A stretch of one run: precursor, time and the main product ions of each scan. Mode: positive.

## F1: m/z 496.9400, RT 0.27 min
[403.007:999], [80.948:271], [460.966:226], [135.003:208],
[112.896:176], [381.022:121], [96.922:116], [82.945:100],
[207.014:98], [404.010:98], [114.893:89], [191.040:78],
[98.919:75], [462.963:51], [150.979:44], [198.862:36],
[199.991:32], [256.820:31], [134.019:29], [196.868:29],
[461.968:28], [140.068:25]

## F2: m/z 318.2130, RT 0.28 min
[144.102:999], [175.119:249], [80.948:197], [203.052:174],
[145.105:88], [135.003:76], [140.068:37], [138.906:36],
[82.945:27], [191.040:20]

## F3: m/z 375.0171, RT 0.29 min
[375.016:999], [80.948:557], [135.003:92], [285.021:83],
[82.945:79], [303.032:65], [196.865:63], [191.040:43],
[112.896:41], [96.922:27], [114.893:20], [205.972:19],
[198.862:19], [164.930:17], [154.969:15], [357.004:15],
[134.019:15], [140.904:14], [200.040:14], [203.053:14],
[138.906:13], [132.987:12]

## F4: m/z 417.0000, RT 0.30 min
[381.025:999], [199.991:294], [382.028:122], [255.032:99],
[359.043:90], [323.019:72], [337.035:65], [269.048:47],
[62.982:42], [96.922:27], [353.030:24], [112.896:22]

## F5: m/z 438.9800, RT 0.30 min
[403.007:999], [381.024:123], [404.010:107], [154.969:64],
[80.948:43], [199.990:39], [135.003:38], [62.982:32],
[258.979:24], [207.014:23], [162.050:23], [96.922:20]

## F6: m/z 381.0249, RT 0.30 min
[381.025:999], [203.053:851], [199.991:566], [135.003:216],
[255.032:208], [191.040:158], [162.050:158], [323.019:151],
[80.948:140], [164.930:122], [62.982:114], [82.945:106],
[337.035:105], [212.999:80], [150.977:77], [207.014:63],
[96.922:60], [234.981:50], [269.048:42], [324.103:39],
[132.003:38], [353.031:38]

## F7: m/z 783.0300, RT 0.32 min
[315.079:999], [112.896:280], [226.048:126], [203.055:121],
[114.894:109], [96.923:104], [331.057:91], [403.014:84],
[316.088:81], [191.042:36], [337.064:36], [485.310:32],
[257.075:32], [412.979:28], [116.892:27], [80.949:27],
[98.920:23], [655.640:22], [523.835:21], [234.983:20],
[185.035:20]

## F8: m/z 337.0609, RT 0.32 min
[337.061:999], [204.024:249], [279.055:149], [132.003:139],
[203.077:128], [175.045:77], [247.066:65], [217.056:59],
[138.053:58], [233.050:55], [221.087:53], [178.009:52],
[146.019:52], [176.065:37], [160.034:32], [261.045:26],
[205.028:26], [62.982:25], [164.029:24], [221.052:17],
[235.067:17], [72.081:16]

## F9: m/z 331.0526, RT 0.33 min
[331.053:999], [287.054:157], [243.065:108], [225.054:105],
[269.044:69], [164.931:51], [199.076:50], [305.064:49],
[56.965:47], [261.080:30], [181.065:25], [211.069:22],
[288.062:21], [80.949:19], [217.089:18], [125.109:18],
[82.946:17], [244.072:16], [201.058:15], [164.025:15],
[251.038:14], [170.945:13]

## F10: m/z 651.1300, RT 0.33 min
[315.079:999], [359.043:550], [316.082:131], [269.048:82],
[360.046:66], [287.058:32], [199.991:28], [182.042:27]

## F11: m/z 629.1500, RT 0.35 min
[337.061:999], [315.079:128], [338.064:119], [204.024:66],
[279.055:35], [203.076:32], [247.066:24]

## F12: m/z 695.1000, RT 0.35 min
[359.043:999], [315.079:585], [337.061:584], [403.008:449],
[269.048:191], [176.066:154], [360.046:141], [287.060:114],
[695.100:111], [204.025:107], [353.038:92], [316.087:70],
[396.996:66], [316.141:56], [199.992:49], [338.069:45],
[255.035:33], [203.079:32], [404.015:31], [381.028:30],
[132.004:29], [138.053:28]

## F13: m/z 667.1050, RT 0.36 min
[375.014:999], [315.079:483], [331.053:129], [376.017:127],
[316.082:55], [377.017:37], [176.068:33], [374.946:26],
[353.039:21]

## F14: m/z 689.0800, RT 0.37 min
[315.079:999], [353.035:650], [396.996:370], [316.083:125],
[337.068:122], [354.038:107], [176.068:68], [316.139:46],
[331.058:31], [381.028:29], [257.077:27], [355.037:27],
[398.005:25], [359.049:21]

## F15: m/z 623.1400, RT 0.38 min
[331.044:999], [287.054:369], [243.065:165], [305.065:133],
[225.054:113], [269.044:98], [332.047:95], [349.057:57],
[315.079:53], [261.079:43], [199.078:36], [288.062:35],
[330.988:32]

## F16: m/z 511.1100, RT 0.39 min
[331.044:999], [287.054:424], [381.025:260], [337.063:257],
[305.065:200], [225.054:169], [243.069:166], [332.052:141],
[176.068:120], [269.048:115], [175.120:71], [349.060:49],
[261.078:43], [199.077:28], [96.923:26], [164.922:25],
[80.948:21], [140.837:21]

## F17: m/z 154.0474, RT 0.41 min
[110.071:999], [154.049:547], [83.049:97], [113.964:72],
[95.060:67], [131.011:44], [136.048:44], [72.937:40],
[67.054:39], [83.060:34], [131.974:34], [108.044:29],
[126.055:29], [121.039:29], [93.070:27], [130.017:26],
[74.097:23], [55.055:23], [96.922:23], [79.054:22],
[97.065:21], [109.101:21]

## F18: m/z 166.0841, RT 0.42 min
[84.960:999], [166.084:634], [102.970:248], [139.039:148],
[120.981:116], [143.997:66], [56.965:65], [123.044:55],
[120.081:40], [100.112:33], [125.986:30], [152.029:29],
[130.034:28], [148.044:26], [119.049:21], [95.049:21]

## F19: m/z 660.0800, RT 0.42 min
[315.079:999], [316.082:151], [369.001:103], [182.045:26]

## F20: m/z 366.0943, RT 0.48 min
[200.145:999], [366.094:599], [264.987:376], [324.001:284],
[166.086:278], [120.081:272], [201.149:170], [239.009:170],
[182.135:125], [230.081:118], [188.070:115], [210.050:79],
[247.112:60], [184.078:58], [229.100:57], [280.016:57],
[203.055:56], [142.105:52], [196.978:51], [121.085:49],
[251.983:49], [156.083:49]

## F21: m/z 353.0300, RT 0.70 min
[353.028:999], [251.011:306], [267.050:288], [311.039:268],
[309.039:111], [197.079:104], [134.999:87], [96.958:83],
[215.088:80], [337.018:80], [293.028:71], [308.190:67],
[266.054:66], [320.777:58], [250.986:57], [206.039:56],
[163.032:54], [211.165:53]

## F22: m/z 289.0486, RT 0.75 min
[261.054:999], [279.065:376], [217.065:171], [262.058:145],
[192.033:112], [235.075:101], [215.049:60], [280.073:58],
[56.965:53], [243.043:49], [84.960:48], [261.029:45],
[174.023:44], [261.016:35], [233.063:34], [206.052:28],
[218.072:24]

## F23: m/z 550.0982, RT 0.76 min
[188.071:999], [205.097:356], [146.060:163], [189.074:120],
[302.019:82], [346.008:71], [112.099:63], [206.100:47],
[347.023:34], [159.094:32], [249.065:31], [144.083:28]

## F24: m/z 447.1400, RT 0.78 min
[261.054:999], [279.065:333], [217.068:125], [262.062:110],
[447.141:100], [188.073:98], [430.115:56], [402.119:53],
[192.035:50], [215.051:34], [431.119:34], [249.063:33],
[442.181:32], [235.077:30], [280.072:29], [189.034:26],
[290.350:26], [193.900:23], [183.901:23], [213.067:22],
[83.869:21]

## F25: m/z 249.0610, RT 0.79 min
[249.061:999], [226.955:265], [208.944:174], [203.939:149],
[116.072:82], [230.142:78], [137.061:50], [186.057:31],
[185.930:28], [233.087:19], [205.041:17], [144.942:13]

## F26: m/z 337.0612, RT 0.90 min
[337.061:999], [215.087:670], [267.045:508], [197.079:352],
[311.038:303], [204.027:285], [120.082:264], [188.073:157],
[302.107:154], [229.100:146], [235.112:139], [285.057:109],
[279.059:105], [315.889:95], [203.078:92], [317.060:88],
[233.054:82], [216.093:77], [123.128:65]

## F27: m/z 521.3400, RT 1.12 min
[102.091:999], [485.359:871], [184.076:281], [486.373:213],
[123.118:67], [302.200:58], [318.053:36], [264.271:35],
[96.000:35], [479.123:34], [103.095:33], [80.935:27],
[100.895:26], [62.061:25]

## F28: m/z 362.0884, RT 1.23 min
[251.092:999], [269.103:861], [339.072:653], [57.070:279],
[149.025:220], [209.954:172], [252.098:101], [270.109:80],
[340.082:75], [321.064:52], [175.035:42], [103.037:39],
[150.012:38], [110.064:34], [55.990:29]

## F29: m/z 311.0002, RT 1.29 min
[224.023:999], [287.984:879], [305.995:369], [242.034:189],
[198.044:185], [178.018:180], [206.015:172], [180.036:164],
[196.031:160], [288.991:115], [225.029:92], [224.003:62],
[269.977:46], [56.965:45], [311.005:41], [266.189:40],
[208.030:40], [133.087:32], [289.989:31], [199.050:31],
[132.045:27], [71.086:27]

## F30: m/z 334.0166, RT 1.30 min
[287.984:999], [224.023:906], [305.995:346], [242.037:208],
[206.013:207], [180.033:192], [196.029:183], [178.018:176],
[288.987:125], [198.044:120], [225.030:110], [269.978:81],
[232.012:69], [289.983:34], [132.046:31], [311.004:31],
[208.031:27], [56.966:23], [313.038:22], [231.064:21]

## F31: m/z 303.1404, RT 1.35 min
[303.140:999], [263.904:377], [254.033:209], [281.919:128],
[102.092:119], [210.046:108], [236.024:68], [105.035:40],
[226.895:37], [147.078:36], [114.056:32]

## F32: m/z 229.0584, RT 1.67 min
[181.097:999], [229.058:688], [211.127:240], [182.101:136],
[212.131:110], [128.952:92], [184.040:76], [163.942:67],
[110.061:38], [146.962:35], [86.061:34], [181.953:32],
[56.965:25], [125.072:21], [145.045:21], [94.066:20]

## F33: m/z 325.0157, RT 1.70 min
[197.012:999], [179.002:491], [199.031:283], [56.965:85],
[57.071:82], [278.987:78], [198.017:77], [217.042:67],
[181.017:62], [284.300:58], [245.781:56], [177.191:52],
[70.976:51], [290.773:49], [71.086:48], [107.125:46]

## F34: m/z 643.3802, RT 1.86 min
[232.985:999], [233.989:142], [102.092:105], [232.964:65],
[234.984:31], [153.030:28], [455.979:22], [266.962:21]

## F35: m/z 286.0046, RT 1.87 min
[199.028:999], [262.989:709], [280.999:582], [181.017:392],
[217.038:131], [244.979:107], [200.031:81], [263.992:67],
[201.044:62], [183.033:59], [184.004:57], [163.006:50],
[282.003:44], [264.990:37], [182.023:37], [199.002:32],
[262.962:32], [165.996:30], [283.001:27]

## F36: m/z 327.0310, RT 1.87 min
[262.989:999], [280.999:837], [199.028:822], [181.017:428],
[286.005:180], [304.015:133], [244.978:125], [217.042:112],
[282.002:102], [263.992:87], [200.031:79], [224.022:69],
[206.011:62], [299.009:58], [163.006:55], [264.990:45],
[182.995:41], [201.044:40], [183.033:38], [262.950:32],
[182.023:32], [287.011:29]

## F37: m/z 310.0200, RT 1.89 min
[199.028:999], [262.989:650], [280.999:540], [181.017:377],
[214.121:325], [200.031:166], [213.113:158], [217.038:155],
[263.992:139], [282.002:114], [244.979:99], [264.990:96],
[283.001:72], [183.053:68], [206.066:65], [183.035:63],
[214.101:62], [184.004:55], [182.021:52], [201.046:52],
[288.038:45], [286.010:40]

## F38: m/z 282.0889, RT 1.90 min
[206.039:999], [124.087:682], [158.006:447], [282.089:365],
[108.044:309], [207.042:217], [125.091:170], [92.049:141],
[205.047:135], [159.010:96], [109.048:94], [204.044:68],
[213.113:65], [157.015:60], [122.071:48], [93.053:39],
[68.050:38], [214.116:33], [110.060:31], [126.094:27],
[156.011:27], [208.042:27]

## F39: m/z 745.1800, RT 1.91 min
[279.090:999], [204.044:290], [280.093:139], [156.011:102],
[124.087:98], [108.045:27], [281.092:25], [205.047:23]

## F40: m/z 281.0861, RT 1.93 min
[206.039:999], [281.086:904], [124.087:859], [205.047:673],
[204.044:612], [158.007:444], [108.044:398], [125.091:321],
[156.011:282], [157.015:271], [92.049:217], [109.048:163],
[214.117:87], [93.052:84], [207.042:83], [213.113:81],
[122.071:59], [68.050:44], [159.009:29], [110.060:28],
[95.060:23], [188.029:23]

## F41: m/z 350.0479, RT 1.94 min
[262.989:999], [280.999:962], [199.028:771], [181.017:351],
[286.005:285], [304.016:177], [263.993:112], [217.039:112],
[244.983:111], [282.003:88], [299.015:62], [200.033:60],
[308.971:57], [264.991:56], [262.963:51], [287.014:45],
[282.999:26], [279.093:24], [184.006:23]

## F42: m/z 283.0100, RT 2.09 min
[265.981:999], [223.970:969], [267.978:770], [225.968:633],
[143.073:265], [117.057:207], [266.984:165], [224.973:106],
[237.002:72], [158.084:57], [239.000:52], [187.062:47],
[209.992:44], [169.053:38], [195.976:32], [145.052:32],
[283.008:30], [211.989:27], [57.070:22], [131.073:21]

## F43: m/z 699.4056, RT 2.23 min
[202.107:999], [216.126:368], [123.118:288], [184.076:153],
[699.409:99], [84.081:95], [145.051:88], [159.067:82],
[156.098:71], [95.063:62], [86.881:59]

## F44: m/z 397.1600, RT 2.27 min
[397.160:999], [361.183:35], [362.193:6]

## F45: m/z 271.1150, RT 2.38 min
[271.115:999], [85.029:10], [95.086:7], [104.108:7]

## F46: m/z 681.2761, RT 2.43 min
[152.071:999], [429.165:806], [285.122:773], [267.112:351],
[224.107:295], [430.168:211], [286.132:184], [301.159:140],
[284.132:138], [411.155:135], [266.117:120], [153.074:98],
[225.108:89], [101.024:87], [383.168:68], [366.140:67],
[348.130:67], [102.056:64], [268.119:61], [376.122:59],
[285.093:51], [434.177:50]

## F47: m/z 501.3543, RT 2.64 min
[102.091:999], [501.352:367], [123.118:85], [118.087:64],
[103.095:41], [84.081:28], [81.070:25], [184.172:24],
[166.916:22], [264.270:21]

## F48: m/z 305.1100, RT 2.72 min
[305.111:999], [263.906:72], [81.071:64], [123.118:41],
[202.110:35]

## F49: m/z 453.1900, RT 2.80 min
[453.186:999], [417.209:53], [418.220:11], [184.076:10]

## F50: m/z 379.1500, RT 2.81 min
[379.149:999], [343.171:34], [199.133:7], [123.118:7],
[202.110:6]

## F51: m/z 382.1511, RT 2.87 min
[84.081:999], [320.221:473], [382.150:340], [202.109:39],
[321.227:30], [130.087:29], [81.070:20]

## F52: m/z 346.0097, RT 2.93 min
[112.099:999], [302.017:379], [70.066:175], [172.032:150],
[217.030:145], [202.109:116], [132.947:68], [174.010:67],
[162.010:60], [130.967:59], [90.948:55], [230.001:54],
[81.070:49], [255.116:46], [303.024:45], [143.095:43],
[84.081:41], [114.936:40], [243.007:40], [149.133:40],
[176.026:40], [145.051:40]

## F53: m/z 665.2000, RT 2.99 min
[333.062:999], [334.065:160], [355.044:113], [355.126:95],
[323.100:83], [184.074:59], [335.059:39], [356.135:21],
[356.054:20]

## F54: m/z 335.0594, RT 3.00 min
[335.059:999], [284.110:640], [203.081:407], [242.100:387],
[256.116:331], [218.081:287], [302.121:274], [285.090:246],
[285.117:190], [257.095:171], [240.065:153], [241.099:145],
[239.082:128], [255.112:119], [283.107:89], [101.023:87],
[186.055:81], [243.107:80], [303.127:77], [316.137:74],
[257.122:66], [219.088:54]

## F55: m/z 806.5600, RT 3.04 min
[184.073:999], [86.096:170], [146.982:107], [125.001:27]

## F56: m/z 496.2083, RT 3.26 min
[303.133:999], [285.123:570], [243.112:541], [255.112:226],
[301.117:224], [304.136:213], [166.086:185], [286.131:119],
[226.088:105], [302.129:104], [152.073:95], [244.119:92],
[228.092:92], [225.082:91], [184.076:86], [194.083:68],
[257.129:38], [267.092:35], [256.119:30], [104.108:25],
[196.098:24], [152.061:23]

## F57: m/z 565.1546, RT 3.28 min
[389.123:999], [390.125:231], [264.268:187], [356.090:140],
[262.256:88], [374.106:65], [389.076:33], [331.086:31],
[391.132:27], [236.240:26], [85.029:25], [82.066:23],
[359.079:22]

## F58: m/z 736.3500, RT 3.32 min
[184.073:999], [180.102:907], [303.174:408], [309.109:167],
[86.097:111], [634.408:84], [443.788:80], [587.040:80],
[731.989:78], [544.017:77], [185.079:73], [365.228:72],
[124.077:70], [466.182:70], [52.912:51], [53.920:49]

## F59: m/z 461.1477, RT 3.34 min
[415.143:999], [341.105:324], [416.146:294], [131.002:113],
[342.109:76], [112.991:67], [149.012:60], [225.044:55],
[207.036:44], [397.138:43], [415.090:42], [285.084:38],
[417.155:29], [323.100:26]

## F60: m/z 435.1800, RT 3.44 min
[435.175:999], [399.198:48], [400.211:10], [130.067:9],
[267.122:7]

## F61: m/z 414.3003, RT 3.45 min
[76.039:999], [339.268:551], [321.257:508], [161.132:367],
[158.081:332], [107.085:310], [81.070:300], [147.117:294],
[149.132:272], [135.117:265], [121.101:244], [201.164:235],
[175.148:230], [215.179:225], [119.087:212], [95.085:198],
[133.101:192], [109.102:190], [93.070:173], [177.127:169],
[85.065:167], [340.270:167]

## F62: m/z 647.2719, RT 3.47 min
[299.143:999], [313.118:899], [253.097:498], [331.127:473],
[315.133:470], [347.166:397], [329.155:386], [299.106:376],
[184.076:357], [255.116:356], [283.112:350], [314.126:246],
[271.111:160], [262.255:157], [287.142:149], [264.271:147],
[241.099:126], [341.117:118], [301.119:115], [254.103:112],
[295.110:109], [472.312:106]

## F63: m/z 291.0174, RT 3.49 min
[133.065:999], [160.060:673], [132.065:450], [268.002:353],
[183.011:179], [55.935:177], [224.016:174], [194.002:157],
[286.013:156], [209.998:145], [225.046:122], [134.070:110],
[228.008:101], [223.978:98], [224.041:65], [243.057:61],
[201.024:54], [105.071:46], [88.040:44], [269.009:37],
[167.989:24], [237.995:24]

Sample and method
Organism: Homo sapiens
MS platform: Q Exactive
Preparation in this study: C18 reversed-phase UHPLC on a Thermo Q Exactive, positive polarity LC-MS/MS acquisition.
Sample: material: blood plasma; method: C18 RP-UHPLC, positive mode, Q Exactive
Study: ONR HumanStudy
MassIVE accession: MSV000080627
